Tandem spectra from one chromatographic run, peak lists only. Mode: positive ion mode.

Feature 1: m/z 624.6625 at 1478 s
267.2815 209
268.2561 211
296.3359 102
300.3230 260
323.3466 293
324.3600 377
325.3376 71
356.4210 312
588.7236 70
606.6921 999

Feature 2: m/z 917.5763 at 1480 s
503.2439 284
520.2469 73
521.2543 188
547.2332 121
552.2727 367
565.2441 548
579.2592 999
580.2670 193
606.2468 323
607.2546 708
639.2805 761
799.5516 210
885.5511 414
917.5771 90

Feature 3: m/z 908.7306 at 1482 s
591.6235 98
597.6149 458
599.6385 132
609.5488 685
611.5880 127
613.5278 160
615.6083 422
769.8132 67
850.9998 59
873.0691 107
873.8406 687
889.9395 110
890.9109 596
891.8561 999

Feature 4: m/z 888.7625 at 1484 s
591.3937 100
592.4564 102
593.6295 40
594.5337 46
595.5300 90
597.6084 43
609.3716 510
610.3738 999
611.3746 86
852.9203 58
853.9112 127
870.2066 119
870.8581 585
871.8811 568

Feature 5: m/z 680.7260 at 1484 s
644.7014 95
662.7083 999
663.7517 105

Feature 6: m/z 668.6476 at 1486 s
253.2714 18
264.2679 67
265.2706 70
266.2569 39
282.2786 105
283.2820 122
284.2849 44
300.2891 68
301.2925 92
302.2950 30
385.3865 20
632.6247 31
650.6348 138
668.6440 999

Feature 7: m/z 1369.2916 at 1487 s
524.8463 125
549.5680 117
741.7117 155
879.6206 131
1024.9496 193
1104.3795 115
1177.0575 127
1314.9675 149
1319.5627 124
1333.2894 329
1338.0964 188
1350.9747 999
1351.9468 405
1352.5787 195

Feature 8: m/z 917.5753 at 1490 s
503.2435 188
521.2542 136
552.2724 288
565.2440 495
579.2589 999
580.2672 174
606.2473 133
607.2546 345
639.2802 936
799.5508 126
843.5404 63
858.5638 62
885.5511 161
917.5744 160

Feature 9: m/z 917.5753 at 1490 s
607.4034 62
639.3382 999
859.8706 47
885.6263 802
899.8803 121

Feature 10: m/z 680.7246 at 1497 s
643.8265 60
644.8426 105
661.8624 606
662.8738 999
663.8666 58

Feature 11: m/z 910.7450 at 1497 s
589.5864 95
591.5468 126
595.5491 178
597.6306 124
599.7047 107
611.6110 46
613.5881 293
615.6055 316
617.6859 96
751.7253 49
875.8431 607
892.1708 56
892.9255 309
893.8719 999

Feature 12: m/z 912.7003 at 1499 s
259.1958 139
333.3260 47
335.2765 121
361.3094 64
591.5304 231
593.5305 195
615.5811 70
617.5463 98
619.5398 643
621.5438 288
877.7111 188
894.8607 242
895.7791 999

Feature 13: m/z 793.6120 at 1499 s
197.0221 96
355.2260 109
366.3358 59
527.4019 47
609.6038 52
669.6481 42
723.6046 40
729.6011 53
737.6708 47
743.6268 121
757.7561 55
761.6558 198
775.7551 999

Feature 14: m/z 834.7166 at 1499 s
545.5282 41
547.5594 58
563.5660 132
567.5677 43
569.5034 91
798.9271 65
799.8302 76
816.8934 999
817.7983 178

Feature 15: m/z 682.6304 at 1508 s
262.2520 222
263.2383 68
264.2682 92
265.2561 87
280.2630 339
282.2788 208
283.2817 119
298.2736 210
300.2893 133
301.2916 66
316.2816 74
646.6159 305
663.6516 170
664.6259 999

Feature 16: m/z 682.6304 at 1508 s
646.7615 99
663.7694 277
664.7096 999

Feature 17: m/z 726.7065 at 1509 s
668.6838 65
690.7164 66
707.7442 428
708.7108 999
709.6912 88
726.7097 494

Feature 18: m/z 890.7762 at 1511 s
593.5685 50
594.6241 77
595.5193 169
596.5798 327
597.5976 366
598.5759 116
599.5826 116
612.3001 47
854.9267 72
855.9118 252
872.9339 618
873.8140 999

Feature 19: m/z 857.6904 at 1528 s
331.1940 68
349.2443 135
509.5597 110
574.6672 73
601.6777 63
615.6248 133
629.5588 97
633.5942 999
634.6349 66
821.8702 141
839.1489 474
839.9133 963

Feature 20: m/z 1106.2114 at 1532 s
552.6069 484
553.6102 999
554.6132 508

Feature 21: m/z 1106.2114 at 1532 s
552.7448 509
553.6722 999
554.6317 517

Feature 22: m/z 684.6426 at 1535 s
132.1380 155
252.2684 83
264.2678 335
265.2524 140
282.2784 725
283.2820 74
300.2889 358
301.2924 78
318.2994 64
384.3830 50
552.6066 239
553.6099 999
648.6268 210
666.6393 538

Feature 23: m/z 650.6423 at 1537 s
264.2682 41
266.2839 56
284.2946 92
295.2990 450
300.2893 45
322.3462 84
323.3304 462
340.3567 999
632.6322 176
650.6371 703

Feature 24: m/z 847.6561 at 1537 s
581.6057 64
635.5510 50
689.7127 96
811.9391 86
829.1747 355
829.9225 999

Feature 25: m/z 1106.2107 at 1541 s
552.6068 510
553.6100 999
554.6132 527

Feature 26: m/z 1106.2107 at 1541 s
552.6844 503
553.6753 999
554.6551 485

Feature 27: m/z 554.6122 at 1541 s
296.3305 169
297.3339 244
298.3372 47
300.3252 19
301.3289 27
535.5996 130
536.6037 62
554.6131 999

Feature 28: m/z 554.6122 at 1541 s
535.8290 999
536.8266 78

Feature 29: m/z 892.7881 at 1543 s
594.5753 43
595.6202 152
596.5950 324
597.5760 387
598.6102 83
599.6143 96
857.9319 80
875.1705 150
875.8436 999

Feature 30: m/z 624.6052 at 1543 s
149.1633 54
205.1356 46
284.3432 49
312.3079 53
329.3919 45
382.3950 83
387.4305 87
410.4593 387
455.5317 56
457.4795 112
525.5902 155
551.6340 46
606.7617 594
607.6914 999

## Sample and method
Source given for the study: soil microbial community
Acquired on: LTQ Orbitrap Velos Pro
Method: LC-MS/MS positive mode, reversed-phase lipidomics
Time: 20 min after wet-up
Material: arid grassland soil
Treatment: rewetting with water to 19% gravimetric water
Data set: Influence of drought and wet-up on the soil lipidome (PNNL Soils SFA)
Tags: soil lipidomics, drought, wet-up
MassIVE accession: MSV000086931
